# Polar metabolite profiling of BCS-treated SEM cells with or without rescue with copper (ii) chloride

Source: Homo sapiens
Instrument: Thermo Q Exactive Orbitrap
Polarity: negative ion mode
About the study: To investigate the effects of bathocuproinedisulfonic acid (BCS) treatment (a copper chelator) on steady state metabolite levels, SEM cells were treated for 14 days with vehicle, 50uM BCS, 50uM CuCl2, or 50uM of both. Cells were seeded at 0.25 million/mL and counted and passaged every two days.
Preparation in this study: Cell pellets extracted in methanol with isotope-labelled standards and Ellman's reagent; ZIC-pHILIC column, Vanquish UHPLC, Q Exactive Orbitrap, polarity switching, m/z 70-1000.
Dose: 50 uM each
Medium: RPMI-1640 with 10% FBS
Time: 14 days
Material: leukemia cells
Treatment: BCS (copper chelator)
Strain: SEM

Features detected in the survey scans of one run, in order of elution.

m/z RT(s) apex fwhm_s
260.050 134 1.9e5 8
345.098 134 1.7e5 12
304.040 134 1.6e5 6
145.123 134 1.4e5 33
260.493 134 1.2e5 7
241.108 134 1.0e5 16
268.073 134 9.9e4 6
341.281 135 3.2e5 6
265.029 135 1.3e5 6
153.023 135 1.8e6 9
175.098 135 8.8e5 7
145.087 135 6.2e5 10
391.140 135 2.8e5 6
359.150 135 2.4e5 18
268.064 135 2.0e5 7
156.012 135 1.4e5 7
198.954 135 1.3e5 12
376.050 135 1.3e5 9
330.012 135 9.6e4 6
375.145 136 1.0e6 9
228.161 136 6.3e5 6
331.192 136 5.2e5 26
171.103 137 1.6e6 18
149.024 137 1.0e6 9
561.971 137 6.7e5 6
207.012 137 6.2e5 7
515.192 137 6.1e5 6
237.124 137 5.4e5 25
318.985 137 3.4e5 6
449.048 137 3.4e5 6
193.014 137 3.1e5 9
199.077 137 3.1e5 10
181.087 137 2.6e5 10
335.114 137 1.7e5 7
185.028 137 1.6e5 6
170.028 137 1.6e5 15
74.991 137 1.3e5 10
227.093 137 1.2e5 12
239.093 137 9.6e4 10
317.103 138 2.8e5 6
431.229 138 1.4e5 6
345.135 138 1.2e5 12
197.012 138 1.8e6 7
276.011 138 1.3e6 5
199.009 138 5.5e5 4
182.046 138 5.3e5 6
163.077 138 5.3e5 18
277.010 138 4.9e5 5
112.985 138 4.1e5 70
291.160 138 3.6e5 6
313.057 138 3.5e5 13
210.023 138 3.4e5 7
425.082 138 2.4e5 4
150.020 138 2.2e5 6
398.230 138 2.2e5 4
211.098 138 2.2e5 25
285.126 138 1.9e5 6
125.097 138 1.8e5 10
111.045 138 1.8e5 12
217.042 138 1.7e5 7
187.134 138 1.5e5 7
381.092 138 1.5e5 4
166.016 138 1.4e5 66
215.093 138 1.4e5 19
254.013 138 1.3e5 4
147.045 138 1.3e5 7
553.029 138 1.2e5 5
154.087 138 1.2e5 9
298.039 138 1.1e5 3
138.002 138 1.1e5 13
447.033 138 1.0e5 7
257.082 138 1.0e5 4
266.990 138 1.0e5 4
244.029 138 1.0e5 6
141.056 138 9.9e4 15
326.035 138 9.6e4 7
443.038 139 5.9e5 3
529.997 139 5.6e5 4
349.202 139 4.1e5 28
324.055 139 3.8e5 6
295.046 139 3.4e5 6
547.956 139 3.2e5 6
270.044 139 3.1e5 6
343.213 139 2.1e5 15
336.996 139 2.1e5 7
367.213 139 1.9e5 6
243.124 139 1.7e5 6
545.973 139 1.3e5 4
315.181 139 1.2e5 4
256.155 139 1.2e5 4
359.208 139 1.2e5 8
241.072 139 1.0e5 4
165.067 140 1.8e6 6
237.052 140 1.8e6 4
121.041 140 1.4e6 6
157.087 140 9.4e5 10
149.036 140 9.2e5 4
239.056 140 9.1e5 3
319.119 140 8.8e5 5
183.103 140 8.4e5 7
152.035 140 8.2e5 7
367.031 140 7.5e5 10
334.051 140 6.9e5 3
169.087 140 6.2e5 9
271.097 140 5.0e5 5
185.082 140 4.8e5 16
421.017 140 4.7e5 3
261.134 140 4.6e5 5
187.098 140 4.1e5 22
151.051 140 3.8e5 6
198.990 140 3.8e5 13
219.023 140 3.6e5 7
549.967 140 3.6e5 3
475.111 140 3.5e5 3
202.109 140 3.3e5 4
168.013 140 3.2e5 27
232.024 140 3.1e5 3
365.198 140 3.1e5 7
171.066 140 3.0e5 95
362.994 140 3.0e5 6
167.017 140 2.9e5 6
254.698 140 2.9e5 4
131.071 140 2.6e5 38
149.061 140 2.5e5 7
199.098 140 2.4e5 42
263.013 140 2.3e5 3
133.041 140 2.2e5 6
526.166 140 2.2e5 4
471.992 140 2.2e5 4
235.492 140 2.2e5 4
325.057 140 2.2e5 6
227.501 140 2.0e5 3
156.983 140 1.9e5 6
173.082 140 1.8e5 91
350.206 140 1.8e5 7
236.093 140 1.8e5 3
382.005 140 1.7e5 6
434.997 140 1.7e5 4
327.073 140 1.6e5 6
541.171 140 1.6e5 4
373.992 140 1.5e5 5
466.986 140 1.5e5 4
428.002 140 1.5e5 3
399.048 140 1.5e5 4
118.005 140 1.4e5 72
381.192 140 1.4e5 4
348.067 140 1.4e5 6
438.972 140 1.3e5 3
302.991 140 1.2e5 4
265.072 140 1.2e5 7
294.983 140 1.2e5 13
201.077 140 1.2e5 10
581.923 140 1.1e5 4
246.034 140 1.1e5 4
199.061 140 1.1e5 12
253.072 140 1.1e5 4
351.003 140 1.1e5 3
407.135 140 1.1e5 5
379.176 140 1.0e5 6
243.160 140 9.7e4 6
490.881 141 7.8e5 6
306.968 141 1.0e5 6
452.970 141 1.0e5 6
260.029 141 1.3e6 5
519.069 141 1.1e6 6
125.061 141 5.3e5 18
143.071 141 4.4e5 91
325.166 141 2.6e5 6
536.096 141 2.6e5 6
429.022 141 2.5e5 5
435.033 141 2.1e5 6
577.124 141 2.0e5 7
531.975 141 1.8e5 3
225.077 141 1.4e5 23
113.061 141 1.3e5 69
209.990 141 1.2e5 7
269.067 141 1.1e5 22
419.063 141 1.1e5 8
380.112 141 1.0e5 4
307.046 142 6.9e5 16
184.992 143 1.5e5 9
187.061 143 1.4e5 63
213.964 143 1.4e5 9
743.545 143 1.2e5 6
166.054 144 1.5e6 37
93.034 146 7.1e5 22
217.977 146 3.0e5 9
77.013 146 9.6e4 53
118.904 147 4.8e5 16
172.991 147 3.1e5 11
120.901 147 1.5e5 15
146.025 147 1.4e5 63
168.030 147 1.1e5 20
160.897 147 1.1e5 9
161.001 147 1.0e5 9
308.049 147 1.0e5 15
116.907 149 5.0e5 16
162.894 149 1.3e5 12
194.906 149 1.2e5 29
417.047 150 2.1e5 20
